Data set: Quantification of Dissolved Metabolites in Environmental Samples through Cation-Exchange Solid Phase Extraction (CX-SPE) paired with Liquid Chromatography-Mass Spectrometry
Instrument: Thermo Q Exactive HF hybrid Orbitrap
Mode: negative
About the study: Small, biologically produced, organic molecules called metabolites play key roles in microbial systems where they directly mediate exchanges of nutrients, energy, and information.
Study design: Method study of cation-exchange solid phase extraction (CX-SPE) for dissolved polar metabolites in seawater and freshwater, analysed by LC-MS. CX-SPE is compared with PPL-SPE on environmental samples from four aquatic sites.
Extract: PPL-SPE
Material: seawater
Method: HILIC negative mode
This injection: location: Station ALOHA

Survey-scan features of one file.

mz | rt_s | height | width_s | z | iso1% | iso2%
265.094 | 547 | 4.3e4 | 11 | - | - | -
148.062 | 547 | 4.2e4 | 9 | - | - | -
212.928 | 548 | 1.3e5 | 52 | - | - | -
310.130 | 548 | 7.3e4 | 43 | - | - | -
379.141 | 548 | 5.6e4 | 41 | - | - | -
140.071 | 549 | 2.3e5 | 44 | - | - | -
271.119 | 549 | 4.7e4 | 15 | - | - | -
229.109 | 549 | 4.3e4 | 13 | - | - | -
417.181 | 550 | 9.6e4 | 20 | - | - | -
395.135 | 550 | 8.1e4 | 40 | - | - | -
97.977 | 550 | 4.1e4 | 15 | - | - | -
371.100 | 550 | 3.9e4 | 8 | - | - | -
365.089 | 550 | 3.8e4 | 9 | - | - | -
285.099 | 551 | 1.2e5 | 40 | - | - | -
173.828 | 551 | 7.0e4 | 42 | - | - | -
313.130 | 551 | 6.7e4 | 36 | - | - | -
351.146 | 551 | 4.3e4 | 8 | - | - | -
299.114 | 552 | 1.1e5 | 38 | - | - | -
351.109 | 552 | 7.7e4 | 43 | - | - | -
327.146 | 552 | 4.2e4 | 15 | - | - | -
229.002 | 552 | 4.0e4 | 14 | - | - | -
289.130 | 552 | 3.7e4 | 12 | - | - | -
261.099 | 552 | 1.1e5 | 15 | - | - | -
136.891 | 552 | 1.0e5 | 61 | - | - | -
409.151 | 552 | 5.2e4 | 36 | - | - | -
253.072 | 552 | 4.3e4 | 40 | - | - | -
281.104 | 552 | 4.2e4 | 46 | - | - | -
134.894 | 553 | 2.7e5 | 62 | - | - | -
127.076 | 553 | 1.2e5 | 9 | - | - | -
323.114 | 553 | 7.2e4 | 36 | - | - | -
283.119 | 553 | 5.4e4 | 35 | - | - | -
326.125 | 553 | 4.6e4 | 55 | - | - | -
357.120 | 554 | 7.5e4 | 44 | - | - | -
355.141 | 554 | 6.6e4 | 41 | - | - | -
170.833 | 554 | 4.7e4 | 34 | - | - | -
180.066 | 554 | 4.0e4 | 22 | - | - | -
61.001 | 555 | 2.7e5 | 25 | - | - | -
191.094 | 555 | 2.7e5 | 4 | - | - | -
164.046 | 555 | 2.7e5 | 4 | - | - | -
199.074 | 555 | 2.7e5 | 6 | - | - | -
146.035 | 555 | 2.6e5 | 4 | - | - | -
213.089 | 555 | 2.6e5 | 5 | - | - | -
165.078 | 555 | 2.6e5 | 4 | - | - | -
228.089 | 555 | 2.6e5 | 4 | - | - | -
67.029 | 555 | 2.6e5 | 4 | - | - | -
135.056 | 555 | 2.6e5 | 4 | - | - | -
137.046 | 555 | 2.6e5 | 6 | - | - | -
138.030 | 555 | 2.5e5 | 6 | - | - | -
174.067 | 555 | 2.5e5 | 4 | - | - | -
205.073 | 555 | 2.5e5 | 8 | - | - | -
243.100 | 555 | 2.5e5 | 5 | - | - | -
239.106 | 555 | 2.4e5 | 4 | - | - | -
241.085 | 555 | 2.4e5 | 4 | - | - | -
224.094 | 555 | 2.3e5 | 6 | - | - | -
116.024 | 555 | 2.3e5 | 6 | - | - | -
191.057 | 555 | 2.3e5 | 6 | - | - | -
193.073 | 555 | 2.3e5 | 6 | - | - | -
158.072 | 555 | 2.3e5 | 4 | - | - | -
139.051 | 555 | 2.2e5 | 7 | - | - | -
117.019 | 555 | 2.2e5 | 4 | - | - | -
154.062 | 555 | 2.2e5 | 9 | - | - | -
230.105 | 555 | 2.2e5 | 5 | - | - | -
223.074 | 555 | 2.1e5 | 5 | - | - | -
110.024 | 555 | 2.1e5 | 4 | - | - | -
161.083 | 555 | 2.1e5 | 6 | - | - | -
162.078 | 555 | 2.1e5 | 6 | - | - | -
155.036 | 555 | 2.1e5 | 6 | - | - | -
218.068 | 555 | 2.0e5 | 3 | - | - | -
217.073 | 555 | 2.0e5 | 4 | - | - | -
255.100 | 555 | 2.0e5 | 4 | - | - | -
237.090 | 555 | 2.0e5 | 5 | - | - | -
204.089 | 555 | 1.9e5 | 6 | - | - | -
150.030 | 555 | 1.9e5 | 6 | - | - | -
251.106 | 555 | 1.9e5 | 7 | - | - | -
156.056 | 555 | 1.9e5 | 4 | - | - | -
188.057 | 555 | 1.9e5 | 5 | - | - | -
203.093 | 555 | 1.9e5 | 6 | - | - | -
242.105 | 555 | 1.9e5 | 4 | - | - | -
96.008 | 555 | 1.8e5 | 6 | - | - | -
180.078 | 555 | 1.8e5 | 7 | - | - | -
69.008 | 555 | 1.8e5 | 5 | - | - | -
136.862 | 555 | 1.8e5 | 62 | - | - | -
123.019 | 555 | 1.8e5 | 6 | - | - | -
127.051 | 555 | 1.7e5 | 6 | - | - | -
197.083 | 555 | 1.7e5 | 4 | - | - | -
158.035 | 555 | 1.7e5 | 7 | - | - | -
143.035 | 555 | 1.7e5 | 4 | - | - | -
211.074 | 555 | 1.7e5 | 4 | - | - | -
215.093 | 555 | 1.7e5 | 11 | - | - | -
120.019 | 555 | 1.7e5 | 6 | - | - | -
186.044 | 555 | 1.7e5 | 7 | - | - | -
176.083 | 555 | 1.7e5 | 6 | - | - | -
244.084 | 555 | 1.7e5 | 6 | - | - | -
94.029 | 555 | 1.7e5 | 16 | - | - | -
99.055 | 555 | 1.7e5 | 4 | - | - | -
164.082 | 555 | 1.6e5 | 5 | - | - | -
98.035 | 555 | 1.6e5 | 6 | - | - | -
200.058 | 555 | 1.6e5 | 6 | - | - | -
199.062 | 555 | 1.6e5 | 4 | - | - | -
203.057 | 555 | 1.6e5 | 6 | - | - | -
219.089 | 555 | 1.6e5 | 3 | - | - | -
177.041 | 555 | 1.5e5 | 4 | - | - | -
100.003 | 555 | 1.5e5 | 5 | - | - | -
240.089 | 555 | 1.5e5 | 5 | - | - | -
80.024 | 555 | 1.5e5 | 5 | - | - | -
135.030 | 555 | 1.5e5 | 6 | - | - | -
155.046 | 555 | 1.5e5 | 6 | - | - | -
258.100 | 555 | 1.4e5 | 6 | - | - | -
188.093 | 555 | 1.4e5 | 6 | - | - | -
346.872 | 555 | 1.4e5 | 6 | - | - | -
176.046 | 555 | 1.4e5 | 6 | - | - | -
112.014 | 555 | 1.4e5 | 6 | - | - | -
232.084 | 555 | 1.3e5 | 7 | - | - | -
151.051 | 555 | 1.3e5 | 5 | - | - | -
246.100 | 555 | 1.3e5 | 7 | - | - | -
176.058 | 555 | 1.3e5 | 6 | - | - | -
182.046 | 555 | 1.2e5 | 5 | - | - | -
204.054 | 555 | 1.2e5 | 8 | - | - | -
167.053 | 555 | 1.2e5 | 5 | - | - | -
226.109 | 555 | 1.1e5 | 19 | - | - | -
112.039 | 555 | 1.1e5 | 7 | - | - | -
162.030 | 555 | 1.1e5 | 6 | - | - | -
221.068 | 555 | 1.1e5 | 3 | - | - | -
187.073 | 555 | 1.1e5 | 5 | - | - | -
142.040 | 555 | 1.1e5 | 6 | - | - | -
185.046 | 555 | 1.0e5 | 5 | - | - | -
230.069 | 555 | 9.9e4 | 6 | - | - | -
117.045 | 555 | 9.5e4 | 8 | - | - | -
119.035 | 555 | 9.4e4 | 5 | - | - | -
182.057 | 555 | 9.2e4 | 7 | - | - | -
95.060 | 555 | 8.9e4 | 8 | - | - | -
176.094 | 555 | 8.8e4 | 9 | - | - | -
199.098 | 555 | 8.7e4 | 26 | - | - | -
129.030 | 555 | 8.0e4 | 10 | - | - | -
235.083 | 555 | 7.6e4 | 6 | - | - | -
87.019 | 555 | 7.5e4 | 17 | - | - | -
270.099 | 555 | 7.1e4 | 21 | - | - | -
254.104 | 555 | 6.5e4 | 13 | - | - | -
244.120 | 555 | 6.2e4 | 9 | - | - | -
105.018 | 557 | 4.8e4 | 9 | - | - | -
134.046 | 557 | 4.0e4 | 23 | - | - | -
227.299 | 557 | 3.8e4 | 53 | - | - | -
297.075 | 558 | 1.2e5 | 10 | - | - | -
93.044 | 558 | 9.6e4 | 9 | - | - | -
436.115 | 558 | 6.6e4 | 39 | - | - | -
206.068 | 558 | 5.7e4 | 9 | - | - | -
225.077 | 558 | 4.8e4 | 66 | - | - | -
72.008 | 558 | 4.7e4 | 27 | - | - | -
317.125 | 558 | 4.3e4 | 14 | - | - | -
325.094 | 559 | 1.4e5 | 41 | - | - | -
381.120 | 559 | 1.0e5 | 36 | - | - | -
269.104 | 559 | 8.4e4 | 36 | - | - | -
125.096 | 559 | 6.1e4 | 9 | - | - | -
327.110 | 560 | 1.3e5 | 47 | - | - | -
257.104 | 560 | 9.7e4 | 37 | - | - | -
341.089 | 560 | 8.8e4 | 57 | - | - | -
309.099 | 560 | 6.7e4 | 41 | - | - | -
409.115 | 560 | 5.4e4 | 52 | - | - | -
310.094 | 560 | 4.8e4 | 51 | - | - | -
275.078 | 560 | 4.3e4 | 9 | - | - | -
371.136 | 561 | 5.2e4 | 44 | - | - | -
167.053 | 561 | 4.8e4 | 25 | - | - | -
61.036 | 561 | 4.7e4 | 18 | - | - | -
341.125 | 563 | 1.0e5 | 43 | - | - | -
385.115 | 563 | 4.9e4 | 39 | - | - | -
371.099 | 563 | 4.8e4 | 32 | - | - | -
164.035 | 563 | 3.7e4 | 9 | - | - | -
353.125 | 564 | 1.1e5 | 40 | - | - | -
313.094 | 564 | 1.1e5 | 45 | - | - | -
255.088 | 564 | 9.7e4 | 42 | - | - | -
367.141 | 564 | 9.0e4 | 37 | - | - | -
337.130 | 564 | 5.0e4 | 38 | - | - | -
289.130 | 564 | 4.8e4 | 12 | - | - | -
339.109 | 565 | 1.6e5 | 42 | - | - | -
355.105 | 565 | 1.6e5 | 32 | - | - | -
306.014 | 565 | 1.3e5 | 52 | - | - | -
76.958 | 565 | 1.2e5 | 40 | - | - | -
297.099 | 565 | 1.1e5 | 47 | - | - | -
311.115 | 565 | 1.1e5 | 48 | - | - | -
369.120 | 565 | 1.1e5 | 39 | - | - | -
383.136 | 565 | 8.8e4 | 34 | - | - | -
365.125 | 565 | 8.2e4 | 37 | - | - | -
155.911 | 565 | 8.0e4 | 26 | - | - | -
325.130 | 565 | 8.0e4 | 39 | - | - | -
157.908 | 565 | 7.2e4 | 18 | - | - | -
393.120 | 565 | 7.1e4 | 43 | - | - | -
434.118 | 565 | 6.8e4 | 40 | - | - | -
383.099 | 565 | 6.6e4 | 40 | - | - | -
295.083 | 565 | 6.3e4 | 44 | - | - | -
381.156 | 565 | 6.0e4 | 37 | - | - | -
323.078 | 565 | 5.7e4 | 39 | - | - | -
324.110 | 565 | 5.5e4 | 23 | - | - | -
328.169 | 565 | 5.4e4 | 40 | - | - | -
357.084 | 565 | 5.3e4 | 32 | - | - | -
285.062 | 565 | 5.3e4 | 57 | - | - | -
339.146 | 565 | 5.3e4 | 27 | - | - | -
267.088 | 565 | 5.3e4 | 50 | - | - | -
379.104 | 565 | 5.0e4 | 47 | - | - | -
365.088 | 565 | 4.9e4 | 36 | - | - | -
297.062 | 565 | 4.9e4 | 37 | - | - | -
